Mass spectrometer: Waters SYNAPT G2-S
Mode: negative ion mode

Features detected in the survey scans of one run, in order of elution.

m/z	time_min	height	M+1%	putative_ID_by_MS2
284.026	2.08	9.1e3	-
306.101	2.08	7.5e3	-
308.117	2.08	7.3e3	-
264.985	2.08	6.7e3	-
419.192	2.08	6.6e3	-
222.077	2.08	6.3e3	-
361.113	2.08	5.9e3	-
123.009	2.08	5.0e3	-
445.077	2.08	3.9e3	-
300.018	2.08	3.9e3	-
169.014	2.08	3.8e3	-
256.976	2.08	3.7e3	-
333.119	2.08	3.4e3	-
233.103	2.08	3.1e3	-
357.119	2.08	2.9e3	-
322.096	2.08	2.8e3	-
389.144	2.08	2.6e3	-
431.155	2.08	2.3e3	-
348.113	2.08	2.3e3	-
245.013	2.16	3.0e6	9
275.023	2.16	2.2e5	9
273.007	2.16	2.0e5	-
258.992	2.16	1.9e5	8
165.056	2.16	9.1e4	-
193.051	2.16	5.5e4	-
179.035	2.16	5.4e4	8
270.992	2.16	3.4e4	-
135.045	2.16	3.0e4	-
433.114	2.16	2.8e4	-
247.028	2.16	2.2e4	-
350.128	2.16	2.0e4	21
333.028	2.16	1.8e4	-
292.086	2.16	1.5e4	-
315.017	2.16	1.2e4	-
195.066	2.16	6.5e3	-
260.024	2.16	6.1e3	-
385.114	2.16	5.0e3	-
157.051	2.16	3.7e3	-
289.002	2.16	3.6e3	-
167.071	2.16	3.4e3	-
387.130	2.16	3.2e3	-
212.003	2.22	3.0e6	8	Indoxyl sulfate, C8H7NO4S [M-H]-
215.002	2.22	5.9e4	-
239.997	2.22	5.1e4	-
252.088	2.22	3.2e4	12
203.002	2.22	2.9e4	-
132.045	2.22	2.8e4	-
331.951	2.22	1.9e4	-
266.994	2.22	1.9e4	-
278.106	2.22	1.3e4	-
270.008	2.22	8.1e3	-
317.033	2.22	7.2e3	-
375.130	2.22	6.5e3	-
364.017	2.22	5.5e3	-
359.098	2.22	5.0e3	-
377.145	2.22	4.9e3	-
320.117	2.22	3.9e3	-
322.134	2.22	2.9e3	-
295.130	2.31	1.9e5	-
348.087	2.31	1.0e5	14
353.034	2.31	8.3e4	-
289.039	2.31	6.6e4	-
193.035	2.31	2.2e4	-
389.181	2.31	2.2e4	-
363.166	2.31	1.9e4	-
307.086	2.31	9.2e3	-
449.109	2.31	7.9e3	-
417.176	2.31	7.6e3	16
294.102	2.31	7.5e3	-
298.001	2.31	7.2e3	-
336.113	2.31	4.1e3	-
345.119	2.31	3.1e3	-
369.029	2.31	3.1e3	-
319.140	2.37	1.7e5	14
242.013	2.37	1.6e5	-
287.023	2.37	6.6e4	-
162.056	2.37	5.3e4	-
399.166	2.37	3.2e4	19
338.042	2.37	2.2e4	-
415.161	2.37	1.9e4	22
367.014	2.37	1.7e4	-
378.159	2.37	1.3e4	28
287.056	2.37	1.1e4	-
365.019	2.37	1.1e4	18
529.065	2.37	1.1e4	-
207.066	2.37	6.5e3	-
511.055	2.37	6.5e3	-
523.146	2.37	4.9e3	-
497.133	2.37	4.3e3	-
540.116	2.37	2.9e3	-
259.029	2.45	2.9e4	-
401.182	2.45	2.5e4	33
318.102	2.45	1.1e4	-
129.056	2.45	1.1e4	-
121.030	2.45	8.5e3	-
211.061	2.45	7.3e3	-
144.046	2.45	6.5e3	-
240.980	2.45	4.3e3	-
399.130	2.45	3.3e3	-
535.111	2.45	3.2e3	-
382.016	2.45	2.5e3	-
651.121	2.45	2.5e3	-
218.997	2.51	1.7e5	7
293.016	2.51	1.1e5	-
403.197	2.51	2.7e4	-
217.108	2.51	2.4e4	-
236.060	2.51	2.1e4	-
312.017	2.51	2.0e4	-
525.035	2.51	1.7e4	22
290.107	2.51	1.5e4	-
139.040	2.51	1.4e4	-
257.013	2.51	1.3e4	-
306.102	2.51	6.5e3	-
429.213	2.51	4.1e3	-
325.093	2.51	3.3e3	-
401.147	2.51	2.5e3	-
194.928	2.51	2.4e3	-
203.002	2.57	8.4e5	-	C7H7O5S-
123.045	2.57	9.8e4	-
433.114	2.57	3.2e4	-
201.113	2.57	2.4e4	-
308.117	2.57	7.5e3	-
397.151	2.57	5.4e3	-
531.080	2.57	5.0e3	-
553.064	2.57	4.9e3	-
122.037	2.57	2.9e3	-
377.181	2.57	2.4e3	-
320.936	2.57	2.3e3	-
445.078	2.65	3.0e5	-
269.046	2.65	1.9e5	13
543.045	2.65	7.3e4	22
565.027	2.65	6.6e4	-
175.025	2.65	2.8e4	-
371.135	2.65	9.7e3	-
215.093	2.65	8.0e3	-
164.072	2.65	6.1e3	-
376.143	2.65	4.5e3	-
187.098	2.65	4.4e3	-
359.134	2.65	3.4e3	-
153.019	2.71	8.7e4	7
172.098	2.71	8.5e4	-
130.087	2.71	6.1e4	-
347.135	2.71	5.2e4	-
317.124	2.71	2.4e4	-
416.193	2.71	2.3e4	-
447.093	2.71	2.2e4	-
214.109	2.71	1.6e4	-
109.029	2.71	1.4e4	-
306.995	2.71	1.4e4	-
405.212	2.71	1.4e4	-
227.129	2.71	8.7e3	-
135.009	2.71	7.9e3	-
333.155	2.71	7.8e3	-
228.124	2.71	7.4e3	-
467.084	2.71	6.1e3	-
545.060	2.71	6.1e3	-
549.162	2.71	5.8e3	-
514.160	2.71	4.9e3	-
214.966	2.71	4.5e3	-
477.103	2.71	3.0e3	-
352.021	2.71	2.9e3	-
187.007	2.79	9.9e4	-
273.007	2.79	4.4e4	-
223.062	2.79	1.5e4	-
193.051	2.79	1.4e4	-
345.156	2.79	1.2e4	19
557.134	2.79	1.0e4	28
373.150	2.79	5.4e3	-
292.122	2.79	4.0e3	-
375.130	2.79	3.1e3	-
695.176	2.79	3.1e3	-
519.115	2.79	3.0e3	-
229.108	2.79	2.7e3	-
222.077	2.85	6.3e4	-
217.108	2.85	4.4e4	-	C10H17O5-
165.056	2.85	3.6e4	-
147.045	2.85	1.9e4	-
248.006	2.85	1.5e4	-
171.103	2.85	9.6e3	-
285.006	2.85	8.4e3	-
375.166	2.85	5.6e3	-
521.131	2.85	5.5e3	-
499.149	2.85	4.7e3	27
541.030	2.85	4.6e3	-
256.119	2.85	3.9e3	-
218.906	2.85	3.1e3	-
199.097	2.85	3.0e3	-
301.002	2.85	2.8e3	-
465.105	2.85	2.5e3	-
155.108	2.85	2.4e3	-
349.151	2.93	3.9e5	-
242.140	2.93	1.1e5	-
403.198	2.93	2.8e4	-
216.910	2.93	2.5e4	-
371.133	2.93	2.5e4	-
240.125	2.93	2.2e4	-
351.018	2.93	1.6e4	-
362.089	2.93	1.3e4	-
271.062	2.93	1.2e4	-
332.118	2.93	8.2e3	-
